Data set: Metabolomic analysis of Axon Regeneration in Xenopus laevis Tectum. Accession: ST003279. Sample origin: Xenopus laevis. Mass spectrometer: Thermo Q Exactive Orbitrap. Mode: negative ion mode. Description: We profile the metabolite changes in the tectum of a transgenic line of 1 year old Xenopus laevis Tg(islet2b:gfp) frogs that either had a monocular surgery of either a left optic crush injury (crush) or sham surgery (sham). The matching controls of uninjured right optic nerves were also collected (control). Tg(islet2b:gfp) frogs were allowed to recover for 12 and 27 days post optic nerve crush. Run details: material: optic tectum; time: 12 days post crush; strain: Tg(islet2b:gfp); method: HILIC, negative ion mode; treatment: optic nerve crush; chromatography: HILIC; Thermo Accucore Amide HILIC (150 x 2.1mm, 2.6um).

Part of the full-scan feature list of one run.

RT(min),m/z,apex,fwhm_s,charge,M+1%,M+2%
0.97,188.9327,6.9e3,7,-,-,-
0.97,159.8444,6.4e3,4,-,-,-
0.97,254.7748,6.2e3,6,-,-,-
0.97,168.8748,5.8e3,7,-,-,-
0.97,129.9748,5.8e3,4,-,-,-
0.97,169.8732,5.7e3,7,-,-,-
0.97,264.9347,5.2e3,5,-,-,-
0.97,296.7437,5.0e3,7,-,-,-
0.97,316.8013,4.6e3,4,-,-,-
0.97,384.9359,4.5e3,7,-,-,-
0.97,249.8081,4.4e3,27,-,-,-
0.97,326.1880,3.9e3,15,-,-,-
0.97,324.7001,3.9e3,14,-,-,-
0.97,322.7023,3.8e3,14,-,-,-
0.97,245.9474,3.2e3,7,-,-,-
0.97,122.9747,3.2e3,9,-,-,-
0.97,193.8766,3.0e3,9,-,-,-
0.97,325.8334,2.9e3,9,-,-,-
0.97,312.1725,2.8e3,9,-,-,-
0.97,194.9238,2.5e3,7,-,-,-
0.97,300.0006,2.3e3,7,-,-,-
0.99,226.8014,3.9e4,13,-,-,-
0.99,209.8334,2.5e4,13,-,-,-
0.99,248.9605,1.9e4,5,-,-,-
0.99,228.7986,1.2e4,13,-,-,-
0.99,204.7911,4.9e3,10,-,-,-
0.99,163.8462,4.2e3,20,-,-,-
1.00,82.9706,1.7e4,4,-,-,-
1.04,68.9945,4.1e4,4,-,-,-
1.04,226.9783,3.1e4,7,-,-,-
1.04,187.0414,2.7e4,3,-,-,-
1.04,186.0014,1.6e4,4,-,-,-
1.04,135.9700,1.5e4,4,-,-,-
1.04,191.8546,1.2e4,7,-,-,-
1.04,185.8651,7.6e3,7,-,-,-
1.04,238.8582,5.7e3,9,-,-,-
1.04,137.0082,4.9e3,4,-,-,-
1.04,240.8553,3.9e3,5,-,-,-
1.06,313.7366,2.8e3,10,-,-,-
1.09,178.9767,1.4e4,5,-,-,-
1.09,148.9517,7.0e3,4,-,-,-
1.09,244.8069,5.7e3,6,-,-,-
1.09,246.8051,5.6e3,9,-,-,-
1.09,255.7705,4.9e3,8,-,-,-
1.11,221.8003,3.6e4,4,-,-,-
1.11,223.7984,3.0e4,4,-,-,-
1.11,225.7955,1.8e4,4,-,-,-
1.14,190.9279,3.4e4,4,-,-,-
1.14,191.8545,2.3e4,4,-,-,-
1.14,183.8477,1.9e4,4,-,-,-
1.14,107.9927,1.1e4,7,-,-,-
1.14,231.9315,6.1e3,14,-,-,-
1.14,126.8799,5.5e3,7,-,-,-
1.14,157.8622,4.6e3,8,-,-,-
1.16,226.9782,3.3e4,10,-,-,-
1.16,166.8324,2.7e4,8,-,-,-
1.16,255.8222,2.6e4,7,-,-,-
1.16,209.8334,2.4e4,10,-,-,-
1.16,148.0065,2.1e4,8,-,-,-
1.16,82.9529,1.5e4,7,-,-,-
1.16,159.8686,1.3e4,5,-,-,-
1.16,180.9724,1.3e4,6,-,-,-
1.16,241.7577,1.2e4,7,-,-,-
1.16,243.7553,9.3e3,6,-,-,-
1.16,126.9040,8.0e3,7,-,-,-
1.16,287.7467,7.9e3,6,-,-,-
1.16,289.7438,7.9e3,5,-,-,-
1.16,239.7602,7.7e3,10,-,-,-
1.16,199.7994,7.6e3,7,-,-,-
1.16,247.8097,6.4e3,15,-,-,-
1.16,165.8357,5.6e3,7,-,-,-
1.16,84.9499,5.6e3,7,-,-,-
1.16,177.8441,4.9e3,7,-,-,-
1.16,105.9593,4.7e3,14,-,-,-
1.16,115.0026,3.8e3,10,-,-,-
1.16,179.8413,3.7e3,6,-,-,-
1.16,316.7393,3.5e3,10,-,-,-
1.16,199.7980,3.1e3,3,-,-,-
1.16,318.7375,2.3e3,8,-,-,-
1.18,195.8055,1.4e4,12,-,-,-
1.18,203.8439,4.4e3,6,-,-,-
1.18,216.8216,2.8e3,18,-,-,-
1.20,185.8448,1.3e4,8,-,-,-
1.20,197.8135,7.1e3,9,-,-,-
1.20,195.8014,2.7e3,6,-,-,-
1.21,224.8033,6.0e4,12,-,-,-
1.21,218.8169,4.8e4,12,-,-,-
1.21,139.0010,4.2e4,19,1,3,-
1.21,68.9944,3.9e4,14,-,-,-
1.21,170.8701,3.3e4,7,-,-,-
1.21,164.0040,2.7e4,8,-,-,-
1.21,257.8193,2.6e4,7,-,-,-
1.21,159.8686,2.6e4,15,-,-,-
1.21,180.8990,2.6e4,7,-,-,-
1.21,172.8672,2.6e4,4,-,-,-
1.21,186.0014,2.1e4,7,-,-,-
1.21,138.8592,2.0e4,10,-,-,-
1.21,222.8111,1.5e4,10,-,-,-
1.21,146.9377,1.2e4,7,-,-,-
1.21,256.0496,1.1e4,7,-,-,-
1.21,228.7985,9.5e3,12,-,-,-
1.21,259.8163,9.3e3,8,-,-,-
1.21,138.0046,9.1e3,6,-,-,-
1.21,105.9592,8.9e3,7,-,-,-
1.21,258.9160,7.7e3,7,-,-,-
1.21,110.9746,6.4e3,7,-,-,-
1.21,182.8961,5.6e3,20,-,-,-
1.21,238.8581,5.5e3,10,-,-,-
1.21,188.9326,5.2e3,12,-,-,-
1.21,192.9284,4.5e3,9,-,-,-
1.21,258.0466,4.3e3,7,-,-,-
1.21,163.8461,4.1e3,12,-,-,-
1.21,199.8111,3.1e3,10,-,-,-
1.21,211.8305,2.7e3,7,-,-,-
1.21,206.8400,2.5e3,6,-,-,-
1.21,117.0182,2.5e3,8,-,-,-
1.21,87.7186,2.5e3,23,-,-,-
1.21,326.8303,2.4e3,16,-,-,-
1.21,332.1231,2.4e3,7,-,-,-
1.21,250.8841,2.3e3,8,-,-,-
1.27,212.8843,5.7e4,3,-,-,-
1.27,220.8140,4.5e4,12,-,-,-
1.27,186.8970,3.3e4,6,-,-,-
1.27,141.8671,2.4e4,7,-,-,-
1.27,159.8778,2.4e4,7,-,-,-
1.27,210.8669,1.7e4,7,-,-,-
1.27,143.8642,1.6e4,6,-,-,-
1.27,161.8749,1.4e4,7,-,-,-
1.27,300.0968,1.0e4,21,1,12,-
1.27,314.1125,8.3e3,16,-,-,-
1.27,190.0036,6.5e3,4,-,-,-
1.27,214.8740,6.2e3,7,-,-,-
1.27,175.9805,5.5e3,7,-,-,-
1.27,136.9088,5.3e3,12,-,-,-
1.27,195.8165,5.0e3,8,-,-,-
1.27,236.0047,3.8e3,9,-,-,-
1.27,188.8576,3.7e3,6,-,-,-
1.27,197.8160,3.0e3,21,-,-,-
1.27,336.8592,2.8e3,15,-,-,-
1.27,231.8104,2.4e3,15,-,-,-
1.27,87.7120,2.3e3,4,-,-,-
1.28,128.9585,1.5e4,7,-,-,-
1.28,237.8862,9.4e3,8,-,-,-
1.28,316.9480,4.6e3,8,-,-,-
1.28,384.9358,3.0e3,22,-,-,-
1.30,253.7728,5.1e3,10,-,-,-
1.32,213.9161,6.3e3,6,-,-,-
1.34,196.8109,1.7e4,5,-,-,-
1.35,190.9279,4.6e4,6,-,-,-
1.35,224.8033,2.3e4,9,-,-,-
1.35,197.8893,2.0e4,12,-,-,-
1.35,243.9030,1.5e4,10,-,-,-
1.35,215.8767,9.2e3,16,-,-,-
1.35,217.8772,8.3e3,14,-,-,-
1.35,265.8774,7.4e3,8,-,-,-
1.35,102.9557,6.0e3,8,-,-,-
1.35,241.8921,5.5e3,8,-,-,-
1.35,214.8922,4.0e3,10,-,-,-
1.35,242.9029,3.0e3,7,-,-,-
1.35,145.9488,2.5e3,14,-,-,-
1.37,82.9706,2.9e4,4,-,-,-
1.37,189.9310,6.3e3,13,-,-,-
1.37,124.9830,4.2e3,8,-,-,-
1.37,278.8650,2.7e3,6,-,-,-
1.39,226.8237,4.2e4,12,-,-,-
1.41,221.8003,5.0e4,15,-,-,-
1.41,249.8488,3.6e4,8,-,-,-
1.41,251.8459,2.5e4,8,-,-,-
1.41,220.8343,8.3e3,14,-,-,-
1.41,276.8680,6.2e3,14,-,-,-
1.41,218.8810,5.2e3,21,-,-,-
1.41,244.8970,3.2e3,8,-,-,-
1.42,239.9036,5.2e4,8,-,-,-
1.42,186.8971,4.8e4,10,-,-,-
1.42,146.9651,4.1e4,4,-,-,-
1.42,245.8948,3.9e4,8,-,-,-
1.42,185.8651,3.6e4,5,-,-,-
1.42,157.8703,3.2e4,21,-,-,-
1.42,164.8353,3.1e4,9,-,-,-
1.42,215.8801,2.7e4,13,-,-,-
1.42,180.9724,2.7e4,7,-,-,-
1.42,224.9086,2.6e4,8,-,-,-
1.42,129.9748,2.6e4,4,-,-,-
1.42,240.9020,2.2e4,8,-,-,-
1.42,128.9586,1.9e4,5,-,-,-
1.42,114.0163,1.8e4,4,-,-,-
1.42,248.9605,1.6e4,4,-,-,-
1.42,180.8990,1.6e4,8,-,-,-
1.42,168.8862,1.5e4,14,-,-,-
1.42,195.9055,1.3e4,12,-,-,-
1.42,146.9377,1.1e4,4,-,-,-
1.42,213.8828,1.1e4,8,-,-,-
1.42,316.9481,8.8e3,4,-,-,-
1.42,242.8960,8.8e3,7,-,-,-
1.42,122.8929,8.6e3,14,-,-,-
1.42,277.1308,8.1e3,17,-,-,-
1.42,119.9459,7.9e3,4,-,-,-
1.42,197.9627,7.7e3,4,-,-,-
1.42,158.8459,6.8e3,5,-,-,-
1.42,292.8965,6.8e3,8,-,-,-
